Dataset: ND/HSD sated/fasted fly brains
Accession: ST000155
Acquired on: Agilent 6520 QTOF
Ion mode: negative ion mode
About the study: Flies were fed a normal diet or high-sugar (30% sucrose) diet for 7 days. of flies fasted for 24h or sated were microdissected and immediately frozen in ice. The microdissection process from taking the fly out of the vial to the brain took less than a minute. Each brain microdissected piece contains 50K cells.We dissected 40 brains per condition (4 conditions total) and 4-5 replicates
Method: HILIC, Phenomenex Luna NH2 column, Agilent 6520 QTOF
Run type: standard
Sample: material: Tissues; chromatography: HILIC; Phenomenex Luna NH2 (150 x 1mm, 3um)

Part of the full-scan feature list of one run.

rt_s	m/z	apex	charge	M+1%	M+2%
1174	613.014	1.5e3	-	-	-
1175	361.075	4.8e4	-	-	-
1175	346.056	2.3e4	1	14	3
1175	360.074	5.5e3	-	-	-
1175	439.052	5.2e3	-	-	-
1175	383.057	1.9e3	-	-	-
1176	112.938	1.9e3	-	-	-
1185	167.025	3.9e3	-	-	-
1189	121.030	3.6e5	1	8	1
1189	165.020	3.0e5	1	9	-
1189	77.041	2.3e4	-	-	-
1190	187.001	6.5e3	1	11	-
1190	202.976	2.7e3	1	15	-
1191	353.028	2.5e3	1	26	-
1192	78.044	1.7e3	-	-	-
1202	386.032	3.4e3	1	22	16
1206	194.940	2.4e3	-	-	-
1209	312.893	1.7e3	-	-	-
1209	270.881	1.6e3	-	-	-
1217	294.889	1.4e3	-	-	-
1220	116.929	3.1e3	-	-	-
1220	428.838	2.0e3	1	45	66
1221	194.908	1.3e4	-	-	-
1221	272.883	1.3e4	-	-	-
1221	350.860	4.5e3	1	31	-
1221	273.883	2.8e3	-	-	-
1221	274.882	2.4e3	1	19	-
1221	176.896	2.4e3	1	20	-
1221	195.907	2.2e3	-	-	-
1221	196.907	1.8e3	-	-	-
1236	362.051	1.7e4	1	13	-
1236	440.027	1.8e3	1	21	-
1238	157.124	1.6e3	-	-	-
1239	210.918	2.5e3	-	-	-
1241	535.805	1.5e3	-	-	-
1243	414.874	1.9e3	-	-	-
1250	138.938	1.4e3	-	-	-
1254	518.848	1.8e3	-	-	-
1254	214.914	1.5e3	-	-	-
1255	705.992	3.0e3	-	-	-
1255	312.896	1.9e3	1	21	-
1258	259.921	1.6e3	-	-	-
1259	210.919	2.8e3	-	-	-
1259	150.936	1.6e3	-	-	-
1262	234.919	3.3e3	1	14	-
1262	233.924	3.0e3	-	-	-
1262	257.924	2.0e3	-	-	-
1265	208.934	2.8e3	-	-	-
1265	194.905	2.5e3	-	-	-
1265	288.909	1.9e3	-	-	-
1267	312.899	2.1e3	1	19	-
1273	294.891	2.1e3	-	-	-
1276	210.919	2.9e3	-	-	-
1278	234.922	3.4e3	-	-	-
1282	275.018	6.9e3	1	10	-
1285	194.936	3.1e3	-	-	-
1285	535.809	1.8e3	-	-	-
1285	272.881	1.8e3	-	-	-
1286	552.821	1.5e3	-	-	-
1287	192.904	2.1e3	-	-	-
1287	214.913	1.6e3	-	-	-
1289	293.891	2.1e3	-	-	-
1296	191.020	4.2e4	1	6	-
1296	372.971	6.0e3	1	16	11
1296	192.023	2.9e3	-	-	-
1296	293.998	1.5e3	-	-	-
1296	764.048	1.5e3	1	36	-
1297	742.067	8.5e3	1	31	8
1297	294.993	4.2e3	1	16	-
1297	194.938	2.7e3	-	-	-
1297	117.019	1.9e3	-	-	-
1298	620.017	2.9e3	-	-	-
1298	129.020	1.9e3	-	-	-
1299	309.507	2.5e3	2	25	-
1299	111.009	1.5e3	-	-	-
1301	197.040	3.8e4	-	-	-
1301	300.016	2.3e3	-	-	-
1302	378.991	1.8e4	1	13	10
1302	301.013	7.3e3	1	8	5
1302	214.913	1.5e3	-	-	-
1303	116.026	7.4e3	-	-	-
1303	377.994	5.0e3	-	-	-
1303	456.967	4.4e3	1	18	19
1304	455.971	1.4e3	-	-	-
1311	234.921	3.4e3	-	-	-
1314	184.986	7.5e3	-	-	-
1314	156.946	3.6e3	-	-	-
1314	270.883	2.3e3	-	-	-
1314	288.911	1.9e3	-	-	-
1314	121.130	1.5e3	-	-	-
1315	340.939	2.4e3	-	-	-
1315	418.918	1.7e3	-	-	-
1316	194.935	3.3e3	-	-	-
1323	272.884	1.4e3	-	-	-
1331	166.975	3.5e3	-	-	-
1331	149.968	2.3e3	-	-	-
1331	400.904	2.3e3	-	-	-
1331	138.935	1.6e3	-	-	-
1331	148.965	1.5e3	-	-	-
1332	167.978	7.5e3	-	-	-
1332	245.955	5.0e3	-	-	-
1332	401.910	4.1e3	-	-	-
1332	78.960	2.9e3	-	-	-
1332	479.887	2.9e3	1	37	-
1333	323.933	8.2e3	1	19	-
1333	234.918	5.1e3	-	-	-
1333	227.944	2.9e3	-	-	-
1333	244.952	2.7e3	-	-	-
1333	226.940	1.5e3	-	-	-
1334	322.929	3.4e3	-	-	-
1337	287.913	1.5e3	-	-	-
1343	272.883	1.5e3	-	-	-
1345	293.891	2.4e3	-	-	-
1347	194.937	3.5e3	-	-	-
1349	157.123	1.4e3	-	-	-
1350	288.910	2.4e3	-	-	-
1353	214.914	2.2e3	-	-	-
1355	318.888	1.7e3	1	28	26
1355	186.975	1.4e3	-	-	-
1356	138.938	1.5e3	-	-	-
1358	312.900	2.3e3	-	-	-
1359	272.882	1.6e3	-	-	-
1360	343.995	2.1e3	-	-	-
1363	294.889	2.8e3	-	-	-
1363	293.891	2.7e3	-	-	-
1363	656.791	1.9e3	-	-	-
1364	426.022	1.3e4	1	14	5
1367	311.904	1.5e3	-	-	-
1370	210.919	3.9e3	-	-	-
1375	192.903	2.6e3	-	-	-
1377	982.999	2.4e3	-	-	-
1379	439.875	1.6e3	-	-	-
1385	312.900	2.6e3	-	-	-
1391	345.009	4.7e3	-	-	-
1391	338.988	3.0e3	-	-	-
1403	439.874	1.7e3	-	-	-
1403	186.975	1.5e3	-	-	-
1404	176.931	1.7e3	-	-	-
1405	260.918	1.4e3	-	-	-
1409	196.906	1.5e3	-	-	-
1410	286.912	4.5e3	1	18	39
1414	214.913	2.0e3	-	-	-
1416	594.772	1.9e3	-	-	-
1416	254.906	1.5e3	-	-	-
1417	311.904	1.5e3	-	-	-
1419	194.937	3.5e3	1	14	-
1422	260.919	1.7e3	-	-	-
1428	413.858	1.6e3	-	-	-
1432	442.016	7.1e3	-	-	-
1433	257.925	2.6e3	-	-	-
1434	416.872	1.5e3	1	31	-
1435	441.868	1.6e3	-	-	-
1436	403.556	1.2e4	2	34	-
1436	291.082	1.5e3	-	-	-
1437	982.999	2.5e3	-	-	-
1438	808.117	5.3e3	1	36	13
1438	596.811	1.5e3	-	-	-
1443	194.940	3.1e3	-	-	-
1448	455.835	1.9e3	-	-	-
1455	311.903	1.6e3	-	-	-
1465	580.814	1.9e3	-	-	-
1475	455.835	1.6e3	-	-	-
1480	214.914	2.3e3	-	-	-
1481	982.990	1.9e3	-	-	-
1486	254.907	1.5e3	-	-	-
1492	196.908	1.4e3	-	-	-
1500	441.872	1.6e3	-	-	-
1501	288.911	1.8e3	-	-	-
1502	311.904	1.8e3	-	-	-
1502	358.880	1.5e3	-	-	-
1502	186.974	1.5e3	-	-	-
1507	233.924	4.2e3	-	-	-
1508	270.882	3.1e3	-	-	-
1508	413.876	1.7e3	-	-	-
1508	254.909	1.5e3	-	-	-
1510	254.906	1.8e3	-	-	-
1510	196.905	1.6e3	-	-	-
1511	415.874	1.8e3	-	-	-
1511	186.976	1.5e3	-	-	-
1512	208.935	4.2e3	-	-	-
1512	194.938	3.7e3	-	-	-
1512	214.915	2.1e3	-	-	-
1512	372.865	2.0e3	-	-	-
1512	138.937	2.0e3	-	-	-
1512	520.847	1.6e3	-	-	-
1512	212.915	1.5e3	-	-	-
1513	457.830	2.3e3	-	-	-
1513	137.937	1.8e3	-	-	-
1514	457.832	2.4e3	-	-	-
1518	358.879	1.4e3	-	-	-
1519	490.801	1.7e3	-	-	-
1523	520.847	1.4e3	-	-	-
1531	119.036	1.2e4	1	8	-
1531	1040.041	1.2e4	1	28	8
1531	806.990	4.9e3	1	14	-
1531	214.914	2.2e3	-	-	-
1538	413.859	1.5e3	-	-	-
1570	505.988	2.6e3	-	-	-
1571	233.925	3.8e3	-	-	-
1573	520.852	1.5e3	-	-	-
